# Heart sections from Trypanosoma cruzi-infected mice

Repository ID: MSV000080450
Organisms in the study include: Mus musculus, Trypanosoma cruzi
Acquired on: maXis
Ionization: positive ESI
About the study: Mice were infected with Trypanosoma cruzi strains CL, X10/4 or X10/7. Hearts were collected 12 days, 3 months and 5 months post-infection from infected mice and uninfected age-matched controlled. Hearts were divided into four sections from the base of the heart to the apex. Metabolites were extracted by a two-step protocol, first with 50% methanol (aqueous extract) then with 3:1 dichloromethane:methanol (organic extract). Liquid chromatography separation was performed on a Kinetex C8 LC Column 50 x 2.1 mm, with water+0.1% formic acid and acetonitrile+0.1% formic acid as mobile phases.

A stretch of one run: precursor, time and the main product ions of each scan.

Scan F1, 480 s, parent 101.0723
[78.9295[10] | 90.0023[17] | 90.9506[100] | 91.9526[18] | 95.9498[7] | 98.0118[29]]

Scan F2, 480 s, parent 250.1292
[75.0300[57] | 79.0219[47] | 88.9706[27] | 90.9508[36] | 123.9936[30] | 132.9993[28] | 153.0061[37] | 155.0222[59] | 171.0143[100] | 202.9679[44]]

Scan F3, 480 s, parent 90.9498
[84.5033[100] | 85.0003[6] | 87.0078[40] | 87.5092[68] | 90.9500[37]]

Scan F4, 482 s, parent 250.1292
[93.0405[30] | 108.9634[20] | 131.9765[22] | 155.0223[32] | 166.9480[35] | 169.0392[27] | 171.0165[100] | 184.9588[45] | 202.9749[21] | 244.9605[84]]

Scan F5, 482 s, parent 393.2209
[90.9487[64] | 134.9752[37] | 140.9966[41] | 153.0022[41] | 174.9907[43] | 325.1425[49] | 327.1642[97] | 329.1821[83] | 347.1906[100] | 365.1995[31]]

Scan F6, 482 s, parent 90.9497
[80.9328[10] | 87.0049[12] | 88.0064[14] | 90.9484[100]]

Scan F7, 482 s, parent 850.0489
[182.9695[17] | 243.9451[10] | 245.9375[18] | 299.9259[11] | 319.9335[11] | 563.9722[18] | 675.9895[18] | 808.0017[100] | 809.0050[27] | 810.0078[13]]

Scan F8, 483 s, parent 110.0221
[78.0022[3] | 86.0091[5] | 87.0066[77] | 90.9498[12] | 95.0142[6] | 96.0117[100] | 97.0124[3] | 99.9504[8] | 105.0167[13] | 106.0168[3]]

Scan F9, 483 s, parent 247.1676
[74.9777[8] | 77.0437[8] | 98.0371[9] | 107.0633[9] | 108.9596[22] | 124.0894[100] | 152.9843[10] | 156.9911[8] | 226.8971[11] | 226.9221[8]]

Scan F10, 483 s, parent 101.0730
[76.9336[15] | 89.0033[17] | 90.9506[100] | 94.9448[10]]

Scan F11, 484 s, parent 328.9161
[90.9513[15] | 180.8889[17] | 198.9007[15] | 208.8873[20] | 215.9023[15] | 224.8951[11] | 226.8950[100] | 227.8989[9] | 264.8747[12] | 282.8821[13]]

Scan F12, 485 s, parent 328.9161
[180.8901[24] | 190.8745[18] | 198.9010[40] | 214.8955[29] | 215.9053[13] | 224.9003[17] | 226.8958[100] | 254.8934[13] | 281.8903[14] | 282.8856[15]]

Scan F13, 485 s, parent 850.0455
[133.9733[16] | 245.9339[34] | 299.9359[11] | 319.9330[15] | 358.9331[10] | 431.9408[14] | 543.9600[21] | 675.9860[17] | 808.0006[100] | 809.0020[23]]

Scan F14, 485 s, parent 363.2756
[91.0556[14] | 116.9657[14] | 137.0084[28] | 139.0303[18] | 153.0077[19] | 155.0222[54] | 171.0156[100] | 226.9022[13] | 235.8947[15] | 361.3706[14]]

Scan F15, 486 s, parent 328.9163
[180.8899[16] | 190.8739[16] | 196.9067[15] | 198.9019[47] | 208.8832[32] | 214.8956[28] | 215.9041[38] | 224.8991[17] | 226.8934[100] | 282.8830[25]]

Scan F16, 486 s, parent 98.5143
[77.9995[4] | 84.0055[13] | 86.0108[4] | 87.0063[56] | 87.0535[5] | 90.9491[46] | 93.0082[5] | 95.9414[6] | 96.0118[100] | 97.0081[6]]

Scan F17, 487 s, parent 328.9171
[136.9574[18] | 180.8898[42] | 198.8999[44] | 208.8835[48] | 213.8854[18] | 214.8957[25] | 215.9022[43] | 226.8946[100] | 254.8928[30] | 282.8879[41]]

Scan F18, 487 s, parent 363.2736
[88.9732[22] | 116.9858[12] | 122.0176[12] | 137.0093[12] | 153.0081[33] | 155.0216[67] | 171.0169[100] | 173.0112[20] | 220.2019[14] | 344.8381[13]]

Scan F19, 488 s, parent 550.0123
[74.9347[27] | 90.9485[42] | 110.9567[23] | 115.9622[79] | 133.9716[100] | 151.9809[52] | 245.9398[40] | 247.9361[69] | 248.9151[22] | 321.9280[27]]

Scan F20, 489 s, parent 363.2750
[81.0729[8] | 82.0447[9] | 121.0160[10] | 153.0038[39] | 155.0199[26] | 156.9989[14] | 166.9453[9] | 171.0159[100] | 241.8650[9] | 289.8668[9]]

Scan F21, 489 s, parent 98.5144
[77.9994[6] | 84.0084[4] | 86.0076[22] | 87.0068[100] | 88.9559[15] | 89.9518[6] | 90.9495[55] | 93.0103[6] | 95.0149[4] | 96.0115[68]]

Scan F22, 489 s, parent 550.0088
[90.9497[30] | 108.9603[49] | 115.9615[49] | 133.9715[100] | 175.9903[19] | 185.9488[26] | 245.9371[17] | 246.9204[19] | 247.9352[22] | 321.9405[24]]

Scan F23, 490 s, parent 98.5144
[84.0047[9] | 85.0021[8] | 86.0081[8] | 87.0061[79] | 87.9469[4] | 88.0056[5] | 90.9496[58] | 94.0088[4] | 95.0153[10] | 96.0114[100]]

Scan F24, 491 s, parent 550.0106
[74.9334[47] | 90.9494[76] | 108.9598[41] | 115.9627[66] | 133.9726[100] | 151.9816[38] | 245.9370[37] | 247.9344[77] | 248.9193[34] | 265.9476[28]]

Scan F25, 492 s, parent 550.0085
[90.9506[29] | 95.0119[21] | 108.9594[17] | 115.9606[42] | 133.9728[100] | 134.9760[17] | 151.9795[62] | 247.9380[21] | 248.9169[17] | 319.9424[20]]

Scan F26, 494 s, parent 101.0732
[89.0047[67] | 90.9501[100] | 98.0091[26]]

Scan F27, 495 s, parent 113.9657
[90.9497[100] | 91.9495[2] | 100.9458[17] | 108.9606[45] | 113.9643[4]]

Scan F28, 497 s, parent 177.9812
[90.9483[16] | 91.0579[100] | 94.9024[24] | 96.9022[16] | 108.9600[18] | 119.0503[62] | 126.9735[14] | 136.0365[13] | 148.0908[23] | 157.0582[14]]

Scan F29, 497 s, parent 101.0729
[80.0521[22] | 90.9497[100] | 91.0032[18] | 93.0588[16] | 94.9442[16] | 98.0119[46]]

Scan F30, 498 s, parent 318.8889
[74.9535[24] | 97.9709[35] | 118.9437[49] | 129.9849[21] | 197.8980[28] | 198.8536[22] | 216.8680[100] | 218.8630[21] | 244.8611[58] | 272.8546[63]]
